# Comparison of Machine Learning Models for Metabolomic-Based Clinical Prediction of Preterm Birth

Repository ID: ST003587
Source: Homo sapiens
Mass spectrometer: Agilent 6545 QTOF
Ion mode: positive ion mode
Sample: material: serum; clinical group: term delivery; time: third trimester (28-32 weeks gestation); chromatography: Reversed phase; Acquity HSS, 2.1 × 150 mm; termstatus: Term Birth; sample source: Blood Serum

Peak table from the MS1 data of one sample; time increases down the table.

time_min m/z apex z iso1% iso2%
7.37 256.085 9.7e2 - - -
7.37 105.033 8.3e2 - - -
7.37 271.090 7.2e2 - - -
7.37 345.125 6.3e2 - - -
7.37 317.126 6.0e2 - - -
7.37 125.986 3.9e3 - - -
7.37 169.053 3.5e3 1 9 -
7.37 158.962 3.5e3 - - -
7.37 90.976 2.8e3 - - -
7.37 355.210 2.7e3 1 21 -
7.37 216.097 2.4e3 - - -
7.37 288.921 2.3e3 - - -
7.37 271.049 1.9e3 - - -
7.37 220.934 1.8e3 - - -
7.37 305.027 1.6e3 - - -
7.37 243.941 1.5e3 - - -
7.37 101.949 1.4e3 - - -
7.37 226.052 1.4e3 - - -
7.37 215.059 1.4e3 - - -
7.37 340.178 1.2e3 - - -
7.37 175.071 1.1e3 - - -
7.37 299.151 9.9e2 - - -
7.37 373.014 8.9e2 - - -
7.37 269.079 8.2e2 - - -
7.37 245.051 6.3e2 - - -
7.38 210.080 3.9e3 - - -
7.38 243.055 1.9e3 - - -
7.38 214.917 1.3e3 - - -
7.38 221.162 1.2e3 - - -
7.38 69.994 1.1e3 - - -
7.38 199.180 9.9e2 - - -
7.38 299.011 8.8e2 - - -
7.38 267.078 6.4e2 - - -
7.38 356.907 5.9e2 - - -
7.39 233.113 2.3e3 1 15 -
7.39 311.182 2.0e3 1 16 -
7.39 84.959 1.9e3 - - -
7.39 91.504 1.4e3 - - -
7.39 142.976 1.0e3 - - -
7.39 177.006 6.4e2 - - -
7.40 158.154 1.2e3 - - -
7.40 400.170 7.2e2 - - -
7.40 205.143 6.9e2 - - -
7.40 242.118 5.8e2 - - -
7.40 287.125 5.8e2 - - -
7.40 332.182 4.8e3 1 16 -
7.40 387.204 1.7e3 1 24 -
7.40 402.168 1.6e3 1 32 -
7.41 309.128 4.8e3 1 10 -
7.41 273.107 6.6e2 - - -
7.41 307.098 1.5e3 - - -
7.41 315.163 1.0e3 2 31 -
7.41 296.255 8.2e2 - - -
7.42 371.098 3.0e3 1 15 -
7.42 367.172 2.7e3 1 20 -
7.42 57.069 2.0e3 - - -
7.42 605.355 1.2e3 1 31 -
7.42 364.116 7.2e2 - - -
7.42 230.248 7.0e2 - - -
7.42 325.092 1.5e3 - - -
7.42 373.663 1.1e3 - - -
7.42 319.082 1.0e3 - - -
7.42 248.618 6.3e2 - - -
7.43 230.144 3.0e3 2 33 -
7.43 240.129 2.7e3 2 23 -
7.43 188.000 2.3e3 - - -
7.43 475.256 1.7e3 1 18 -
7.43 512.203 1.3e3 1 30 -
7.43 357.192 1.2e3 2 35 -
7.43 369.188 1.1e3 - - -
7.43 231.143 8.2e2 - - -
7.44 247.120 4.3e3 2 32 -
7.44 481.274 3.7e3 1 20 -
7.44 107.966 3.5e3 - - -
7.44 388.088 2.6e3 1 13 -
7.44 355.194 2.1e3 2 33 -
7.44 405.078 2.0e3 - - -
7.44 349.156 1.7e3 - - -
7.44 183.069 1.5e3 - - -
7.44 365.124 1.5e3 - - -
7.44 456.283 1.3e3 2 47 -
7.44 482.738 1.1e3 2 70 -
7.44 511.233 8.7e2 - - -
7.44 352.199 7.4e2 - - -
7.44 260.931 7.4e2 - - -
7.44 623.229 6.9e2 - - -
7.44 397.182 6.8e2 - - -
7.44 191.996 6.8e2 - - -
7.44 574.172 6.6e2 - - -
7.44 179.070 6.5e2 - - -
7.44 461.268 4.5e3 - - -
7.44 349.204 4.2e3 2 34 -
7.44 263.123 2.5e3 - - -
7.44 248.117 2.2e3 - - -
7.44 109.101 1.6e3 - - -
7.44 190.000 1.6e3 - - -
7.44 356.194 1.6e3 2 42 -
7.44 366.182 1.1e3 2 37 -
7.44 223.048 1.1e3 - - -
7.44 606.238 8.6e2 - - -
7.44 488.226 8.4e2 1 28 -
7.44 374.166 8.3e2 1 38 -
7.44 321.084 7.7e2 - - -
7.44 259.136 7.0e2 - - -
7.44 376.183 6.5e2 - - -
7.44 456.074 6.4e2 - - -
7.44 277.921 6.4e2 - - -
7.45 339.218 4.7e3 2 55 -
7.45 257.106 1.3e3 - - -
7.45 350.218 1.1e3 2 34 -
7.45 145.122 7.3e2 - - -
7.45 367.125 6.0e2 - - -
7.45 589.248 5.9e2 - - -
7.46 276.156 1.8e3 - - -
7.46 129.057 8.9e2 - - -
7.46 112.991 7.1e2 - - -
7.47 245.114 2.9e3 - - -
7.47 387.233 6.2e2 - - -
7.47 185.153 7.0e2 - - -
7.48 170.083 2.4e3 - - -
7.48 172.028 2.3e3 - - -
7.48 289.140 2.1e3 1 15 -
7.48 392.728 1.5e3 2 53 -
7.48 292.190 1.1e3 - - -
7.48 252.128 1.0e3 - - -
7.48 313.096 8.6e2 - - -
7.48 343.207 7.2e2 - - -
7.48 155.107 5.9e2 - - -
7.48 150.072 2.9e3 2 19 -
7.48 369.224 1.8e3 1 21 -
7.48 290.268 1.1e3 - - -
7.48 409.182 8.3e2 - - -
7.48 211.169 7.2e2 - - -
7.49 313.197 3.9e3 1 15 -
7.49 281.135 2.5e3 - - -
7.49 318.075 1.5e3 - - -
7.49 310.200 1.3e3 - - -
7.50 345.208 6.4e2 - - -
7.50 353.156 7.2e2 - - -
7.50 385.182 6.3e2 - - -
7.50 150.091 6.2e2 - - -
7.51 259.129 1.9e3 - - -
7.51 261.145 9.4e2 - - -
7.51 359.202 9.0e2 - - -
7.51 315.177 8.9e2 - - -
7.51 236.134 6.1e2 - - -
7.51 235.130 1.0e3 - - -
7.51 403.229 7.9e2 - - -
7.52 217.120 2.7e3 1 14 -
7.52 293.172 2.7e3 1 14 -
7.52 311.146 1.9e3 - - -
7.52 243.158 8.9e2 - - -
7.52 163.112 7.2e2 - - -
7.53 295.187 3.4e3 1 16 -
7.53 277.141 2.5e3 1 17 -
7.53 211.131 1.8e3 - - -
7.54 233.106 1.6e3 - - -
7.55 528.318 1.6e3 2 55 -
7.55 321.165 1.2e3 2 28 -
7.56 374.226 1.2e3 - - -
7.56 206.151 6.6e2 - - -
7.56 367.210 3.5e3 1 19 -
7.56 462.279 2.5e3 2 42 -
7.56 418.252 2.4e3 1 13 -
7.56 594.357 7.6e2 - - -
7.56 769.489 7.5e2 1 39 -
7.56 402.248 7.4e2 - - -
7.56 451.288 6.4e2 - - -
7.57 393.187 4.0e3 1 20 -
7.57 484.292 2.4e3 - - -
7.57 295.151 2.3e3 1 16 -
7.57 396.240 2.0e3 - - -
7.57 681.438 1.1e3 1 36 -
7.57 232.601 9.8e2 - - -
7.57 305.135 6.9e2 - - -
7.57 244.263 1.9e3 - - -
7.57 212.088 1.3e3 2 27 -
7.57 572.344 1.0e3 2 58 -
7.58 440.266 2.7e3 2 44 -
7.58 418.754 1.2e3 - - -
7.58 550.331 1.2e3 - - -
7.58 447.255 6.6e2 - - -
7.58 259.093 2.4e3 1 12 -
7.58 219.135 6.7e2 - - -
7.58 429.274 6.4e2 2 39 -
7.59 506.305 1.9e3 1 21 -
7.59 484.793 1.1e3 2 44 -
7.59 725.463 1.0e3 - - -
7.59 396.741 7.8e2 - - -
7.60 410.289 1.1e3 - - -
7.60 637.411 9.5e2 1 39 -
7.60 68.993 1.4e3 - - -
7.60 139.112 6.1e2 - - -
7.61 302.214 2.5e3 1 15 -
7.61 148.562 1.2e3 - - -
7.61 199.132 8.6e2 - - -
7.61 550.833 7.3e2 - - -
7.61 239.125 3.3e3 1 14 -
7.61 506.806 1.1e3 - - -
7.61 255.090 6.5e2 - - -
7.61 239.162 6.3e2 - - -
7.61 405.250 6.2e2 - - -
7.62 136.059 6.5e2 - - -
7.62 593.385 6.4e2 - - -
7.63 301.140 1.9e3 1 18 -
7.63 275.125 8.2e2 - - -
7.65 421.182 3.0e3 1 20 -
7.65 409.218 1.2e3 - - -
7.65 505.333 8.8e2 - - -
7.65 231.096 5.9e2 - - -
7.66 172.169 1.8e3 - - -
7.66 335.181 1.3e3 - - -
7.67 133.557 6.5e2 - - -
7.67 98.097 2.1e3 - - -
7.67 288.289 9.4e2 - - -
7.67 249.109 6.2e2 - - -
7.69 307.151 1.7e3 - - -
7.69 132.004 1.5e3 - - -
7.69 315.215 1.5e3 1 21 -
7.69 289.141 1.1e3 - - -
7.70 267.156 1.1e3 - - -
7.71 206.117 2.2e3 - - -
7.71 203.104 2.0e3 - - -
7.71 268.187 2.1e3 1 15 -
7.71 181.122 1.0e3 - - -
7.71 343.294 9.2e2 - - -
7.71 288.645 8.5e2 - - -
7.71 241.177 6.4e2 - - -
7.72 228.196 4.7e3 1 15 -
7.72 519.291 1.2e3 1 38 -
7.72 163.039 1.3e3 - - -
7.72 411.197 5.9e2 - - -
7.73 231.063 3.0e3 1 11 -
7.73 541.273 7.0e2 - - -
7.73 297.130 1.3e3 - - -
7.74 289.200 3.1e3 1 12 -
7.74 333.165 1.1e3 - - -
7.75 271.190 3.9e3 1 14 -
7.75 184.591 1.6e3 - - -
7.75 423.198 1.1e3 - - -
7.75 408.206 8.4e2 - - -
7.76 164.078 8.9e2 - - -
7.76 180.101 8.6e2 - - -
7.76 162.127 8.6e2 - - -
7.76 397.182 5.9e2 - - -
7.76 304.283 1.4e3 - - -
7.76 441.208 5.9e2 - - -
7.78 89.507 1.9e3 - - -
7.78 363.212 7.9e2 - - -
7.79 316.187 7.4e2 - - -
7.79 263.125 9.8e2 - - -
7.81 263.161 3.7e3 - - -
7.81 437.177 8.6e2 - - -
7.82 172.169 1.5e3 - - -
7.82 283.151 1.1e3 - - -
7.82 281.172 2.0e3 - - -
7.82 128.951 1.4e3 - - -
7.82 313.161 7.0e2 - - -
7.83 255.065 5.9e2 - - -
7.83 125.986 3.1e3 - - -
7.83 242.284 1.0e3 - - -
7.84 180.136 2.5e3 - - -
7.84 61.007 8.9e2 - - -
7.85 623.390 1.0e3 - - -
7.85 351.215 1.0e3 - - -
7.85 391.208 1.5e3 1 28 -
7.85 393.187 1.1e3 - - -
7.86 253.177 4.0e3 1 11 -
7.86 251.125 3.0e3 1 15 -
7.86 291.156 1.0e3 - - -
7.86 250.114 1.0e3 2 32 -
7.86 461.272 8.5e2 - - -
7.86 443.262 6.5e2 - - -
7.87 247.166 1.0e3 - - -
7.87 257.174 6.0e2 - - -
7.87 411.197 2.6e3 1 19 -
7.87 200.164 9.6e2 - - -
7.88 579.853 7.5e2 - - -
7.88 601.866 6.5e2 - - -
7.88 209.114 1.1e3 - - -
7.88 381.187 6.3e2 - - -
7.89 304.284 1.8e3 1 21 -
7.89 223.063 1.6e3 1 20 -
7.89 337.161 1.1e3 - - -
7.89 286.273 9.6e2 - - -
7.90 491.314 3.8e3 - - -
7.90 535.339 2.7e3 1 23 -
7.90 579.364 1.8e3 - - -
7.90 557.339 1.7e3 1 23 -
7.90 601.365 1.0e3 - - -
7.90 480.308 6.0e2 - - -
7.90 535.827 1.1e3 - - -
7.90 344.182 5.8e2 - - -
7.91 359.239 1.7e3 - - -
7.91 322.200 1.6e3 1 19 -
7.91 81.521 9.3e2 - - -
7.92 583.253 1.5e3 1 45 -
7.92 513.313 2.0e3 - - -
7.92 295.151 1.6e3 - - -
7.92 557.840 7.8e2 - - -
7.93 447.290 4.8e3 1 19 -
7.93 492.318 7.0e2 - - -
7.93 305.171 5.9e2 - - -
7.93 469.286 2.1e3 - - -
7.93 235.130 9.3e2 - - -
7.94 413.135 1.4e3 - - -
7.94 513.814 9.5e2 2 51 -
7.94 633.254 1.5e3 1 37 -
7.94 159.020 6.0e2 - - -
7.95 219.047 2.6e3 - - -
7.95 179.013 2.1e3 2 28 -
7.95 328.151 1.9e3 1 23 -
7.95 459.068 1.1e3 1 29 -
7.95 150.513 1.1e3 - - -
7.95 491.801 9.9e2 - - -
7.95 319.989 7.6e2 - - -
7.95 239.020 7.0e2 - - -
7.95 236.074 6.8e2 - - -
7.95 456.060 6.6e2 - - -
7.95 347.040 2.5e3 2 38 -
7.95 302.999 2.3e3 1 14 -
7.95 178.014 2.1e3 2 23 -
7.95 180.963 1.9e3 - - -
7.95 315.213 1.8e3 1 17 -
7.95 158.519 1.5e3 - - -
7.95 162.038 1.1e3 - - -
7.95 339.177 9.9e2 - - -
7.95 180.012 9.5e2 - - -
7.95 266.519 5.8e2 - - -
7.96 150.016 2.7e3 - - -
7.96 129.001 1.3e3 - - -
7.96 469.789 1.0e3 2 36 -
7.96 447.775 9.1e2 - - -
7.96 259.533 7.6e2 - - -
7.96 345.203 7.5e2 - - -
7.97 321.166 4.2e3 1 16 -
7.97 171.027 9.5e2 - - -
7.97 249.109 7.1e2 - - -
7.97 321.108 9.0e2 - - -
7.97 175.024 8.4e2 - - -
7.97 292.188 7.4e2 - - -
7.98 250.060 1.3e3 - - -
7.98 96.960 7.1e2 - - -
7.99 385.221 3.0e3 1 20 -
7.99 247.177 7.5e2 - - -
7.99 225.196 1.9e3 1 14 -
7.99 212.088 1.5e3 2 22 -
7.99 178.122 1.0e3 - - -
8.00 172.169 3.2e3 1 12 -
8.00 425.260 1.6e3 - - -
8.00 286.274 2.8e3 1 16 -
8.02 294.203 1.1e3 - - -
8.02 205.119 1.0e3 - - -
8.02 249.146 2.0e3 - - -
8.02 255.159 1.3e3 - - -
8.02 251.162 9.1e2 - - -
8.03 273.145 1.3e3 - - -
8.04 265.104 2.1e3 - - -
8.04 425.762 7.0e2 - - -
8.05 225.148 7.5e2 - - -
8.05 381.234 5.9e2 - - -
8.06 345.212 8.9e2 - - -
8.07 247.130 1.7e3 - - -
8.07 209.153 7.7e2 - - -
8.08 332.182 1.3e3 - - -
8.08 223.130 6.8e2 - - -
8.09 261.109 6.4e2 - - -
8.09 275.161 1.7e3 - - -
8.10 289.140 1.6e3 - - -
8.10 353.192 1.5e3 - - -
8.11 307.187 2.2e3 1 20 -
8.11 178.123 3.9e3 1 13 -
8.11 359.182 7.6e2 - - -
8.11 423.177 6.6e2 - - -
8.12 367.210 4.8e3 1 16 -
8.12 402.248 1.9e3 - - -
8.12 232.601 1.6e3 - - -
8.12 330.166 1.1e3 - - -
8.12 469.173 8.7e2 - - -
8.12 281.134 7.1e2 - - -
8.13 492.179 9.4e2 - - -
8.13 461.271 7.9e2 - - -
8.13 425.213 4.3e3 1 18 -
8.14 265.104 2.7e3 - - -
8.14 403.248 7.3e2 - - -
8.14 381.151 6.0e2 - - -
8.14 347.218 5.8e2 - - -
8.15 156.578 6.1e2 - - -
8.15 271.130 1.0e3 - - -
8.16 233.114 2.0e3 1 18 -
8.16 286.273 4.1e3 1 17 -
8.17 305.171 8.5e2 - - -
8.17 417.245 7.7e2 - - -
8.18 369.224 4.2e3 1 16 -
8.18 265.141 1.2e3 - - -
8.19 307.150 1.3e3 - - -
8.19 393.187 1.1e3 - - -
8.19 337.161 1.0e3 - - -
8.19 397.183 8.0e2 - - -
8.19 652.399 6.4e2 - - -
